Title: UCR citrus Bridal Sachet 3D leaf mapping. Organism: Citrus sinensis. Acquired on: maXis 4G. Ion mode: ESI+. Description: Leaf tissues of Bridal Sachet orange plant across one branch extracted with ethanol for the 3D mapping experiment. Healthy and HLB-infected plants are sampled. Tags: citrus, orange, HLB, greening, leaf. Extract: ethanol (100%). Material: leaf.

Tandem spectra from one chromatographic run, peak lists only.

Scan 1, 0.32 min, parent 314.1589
114.092 (81), 121.064 (999), 122.067 (96), 144.107 (204), 145.104 (150), 168.104 (135), 170.956 (69), 186.928 (69), 197.112 (108), 208.988 (81), 286.977 (120), 290.019 (42), 314.162 (556)

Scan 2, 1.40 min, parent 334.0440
95.047 (175), 105.034 (999), 106.039 (322), 119.033 (115), 129.020 (129), 147.029 (97), 177.004 (120), 248.992 (106), 261.017 (193), 267.006 (106), 279.049 (207), 291.856 (115), 297.060 (235), 298.060 (124)

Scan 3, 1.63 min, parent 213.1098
85.025 (31), 105.032 (220), 125.985 (35), 143.997 (73), 145.018 (33), 171.020 (40), 174.025 (32), 177.002 (31), 177.054 (90), 184.010 (32), 192.972 (45), 193.006 (35), 210.112 (37), 213.110 (999)

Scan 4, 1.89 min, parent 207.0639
77.040 (85), 119.052 (88), 119.085 (100), 143.005 (92), 145.104 (92), 147.036 (192), 148.036 (111), 158.039 (92), 158.972 (92), 162.986 (115), 175.047 (138), 177.054 (150), 203.075 (127), 207.064 (999)

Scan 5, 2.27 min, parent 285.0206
92.049 (48), 96.046 (44), 108.048 (399), 109.104 (46), 120.056 (48), 145.019 (44), 156.012 (999), 156.989 (65), 157.013 (226), 159.010 (76), 213.974 (67), 245.047 (32), 265.082 (99)

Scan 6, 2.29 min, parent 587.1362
313.071 (211), 314.061 (140), 355.051 (132), 369.020 (186), 387.059 (122), 405.051 (179), 417.054 (122), 455.089 (175), 518.123 (193), 565.167 (247), 567.160 (118), 584.140 (340), 584.625 (569), 587.142 (999)

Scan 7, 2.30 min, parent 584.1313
281.042 (411), 313.059 (438), 343.086 (411), 387.044 (999), 399.098 (506), 415.093 (465), 433.095 (411), 455.082 (616), 461.048 (452), 489.066 (506), 509.103 (424), 558.272 (479), 565.110 (479), 584.134 (397)

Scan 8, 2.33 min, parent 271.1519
143.002 (67), 159.121 (63), 183.002 (34), 271.152 (999)

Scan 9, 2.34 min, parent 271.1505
109.107 (35), 123.116 (24), 155.977 (34), 177.061 (30), 179.016 (31), 202.043 (29), 203.037 (28), 214.073 (27), 214.987 (29), 215.973 (23), 228.038 (34), 229.084 (37), 251.067 (30), 271.149 (999)

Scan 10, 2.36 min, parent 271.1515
153.126 (31), 177.060 (47), 189.005 (35), 194.038 (54), 203.108 (26), 207.066 (76), 209.006 (31), 222.066 (37), 233.069 (41), 237.144 (41), 238.256 (36), 254.049 (52), 257.173 (46), 271.151 (999)

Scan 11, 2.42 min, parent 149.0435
91.053 (57), 93.037 (170), 115.006 (139), 130.967 (144), 133.012 (489), 145.989 (149), 149.045 (999)

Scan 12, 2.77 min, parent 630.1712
153.018 (315), 177.054 (287), 303.085 (999), 304.088 (219), 331.104 (137), 359.043 (266), 377.051 (229), 395.064 (139), 449.145 (129), 476.114 (499), 477.117 (128), 479.132 (152), 611.196 (132), 630.169 (397)

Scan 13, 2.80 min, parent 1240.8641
281.061 (54), 303.086 (524), 304.088 (101), 331.097 (73), 432.140 (54), 449.140 (119), 465.146 (58), 476.128 (56), 611.197 (356), 612.207 (57), 630.169 (73), 633.181 (999), 634.186 (416), 635.189 (85)

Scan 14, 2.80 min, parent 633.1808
85.030 (74), 138.973 (51), 153.017 (122), 177.055 (52), 179.033 (62), 303.083 (71), 325.069 (41), 377.049 (52), 395.065 (85), 476.137 (47), 630.171 (238), 630.673 (88), 631.165 (85), 633.185 (999)

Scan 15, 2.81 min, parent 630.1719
85.029 (224), 129.056 (372), 286.047 (352), 301.072 (819), 302.077 (212), 303.087 (999), 377.058 (208), 395.062 (180), 449.153 (284), 465.143 (184), 475.103 (428), 476.119 (444), 483.112 (551), 630.170 (887)

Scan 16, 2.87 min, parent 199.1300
105.032 (114), 115.990 (50), 124.995 (50), 128.952 (59), 135.945 (61), 155.992 (45), 174.977 (50), 176.977 (70), 177.054 (70), 187.119 (95), 187.818 (50), 192.992 (100), 195.988 (48), 199.128 (999)

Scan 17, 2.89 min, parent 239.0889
85.045 (89), 114.098 (83), 130.980 (83), 136.088 (83), 146.939 (99), 147.037 (76), 149.064 (83), 157.088 (86), 173.004 (109), 175.148 (69), 177.056 (109), 200.099 (96), 227.091 (89), 239.090 (999)

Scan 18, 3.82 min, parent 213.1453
105.033 (117), 117.028 (124), 143.996 (176), 149.938 (77), 160.996 (113), 172.964 (132), 176.020 (113), 179.068 (102), 184.955 (110), 186.012 (102), 190.954 (106), 195.021 (91), 200.101 (132), 213.148 (999)

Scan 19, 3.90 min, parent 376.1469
130.061 (70), 153.020 (17), 164.112 (18), 170.054 (31), 194.017 (18), 200.036 (18), 259.067 (20), 268.093 (18), 283.014 (18), 307.051 (17), 318.093 (25), 363.098 (18), 366.676 (17), 376.147 (999)

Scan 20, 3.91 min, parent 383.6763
130.063 (231), 147.093 (95), 226.094 (95), 227.074 (95), 230.112 (116), 270.027 (99), 320.104 (103), 336.080 (116), 361.174 (95), 371.165 (95), 374.675 (231), 374.709 (140), 376.169 (99), 383.674 (999)

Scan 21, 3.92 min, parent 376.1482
128.053 (77), 131.063 (93), 152.058 (86), 170.063 (144), 173.059 (60), 256.087 (79), 268.104 (65), 297.103 (65), 298.094 (63), 316.073 (72), 323.134 (67), 325.120 (77), 355.110 (77), 376.146 (999)

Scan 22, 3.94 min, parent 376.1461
130.066 (999), 170.063 (207), 203.011 (177), 207.092 (238), 227.094 (284), 228.056 (177), 230.077 (184), 262.913 (184), 264.065 (238), 267.103 (215), 313.037 (207), 317.093 (169), 356.098 (246), 368.157 (246)

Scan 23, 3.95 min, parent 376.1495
130.067 (60), 182.103 (27), 270.116 (22), 285.968 (30), 310.059 (35), 312.130 (31), 320.105 (31), 328.652 (26), 341.261 (23), 347.783 (22), 361.129 (29), 365.990 (22), 367.146 (22), 376.148 (999)

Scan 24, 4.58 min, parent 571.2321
79.055 (76), 115.058 (61), 117.069 (166), 131.084 (65), 159.115 (534), 267.142 (72), 323.178 (231), 324.187 (74), 395.908 (67), 492.682 (79), 495.831 (61), 561.406 (81), 569.302 (92), 571.227 (999)

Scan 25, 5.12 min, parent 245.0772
93.073 (84), 97.059 (116), 187.070 (96), 191.983 (64), 197.081 (96), 202.107 (92), 228.952 (132), 231.049 (72), 234.074 (100), 242.006 (60), 245.078 (999)

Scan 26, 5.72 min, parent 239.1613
175.037 (154), 196.975 (111), 209.087 (116), 219.007 (82), 219.277 (53), 233.936 (116), 239.163 (999)

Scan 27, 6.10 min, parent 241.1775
81.033 (876), 99.041 (138), 107.086 (138), 110.064 (138), 139.075 (256), 142.060 (507), 153.095 (153), 154.063 (167), 183.134 (999), 184.140 (157), 203.989 (162), 213.921 (157), 218.039 (157), 241.178 (443)

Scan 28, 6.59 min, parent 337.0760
184.916 (63), 276.996 (118), 289.886 (52), 301.039 (81), 318.031 (52), 337.079 (999)

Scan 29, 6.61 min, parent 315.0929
169.022 (78), 171.013 (73), 207.032 (139), 208.040 (120), 223.064 (999), 224.066 (239), 225.043 (882), 226.039 (166), 227.025 (147), 259.035 (90), 267.022 (83), 281.050 (115), 299.061 (347), 300.062 (130)

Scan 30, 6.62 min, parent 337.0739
145.018 (60), 194.975 (72), 223.987 (51), 242.881 (60), 267.006 (75), 283.145 (78), 299.066 (42), 301.075 (75), 308.902 (45), 337.072 (999)
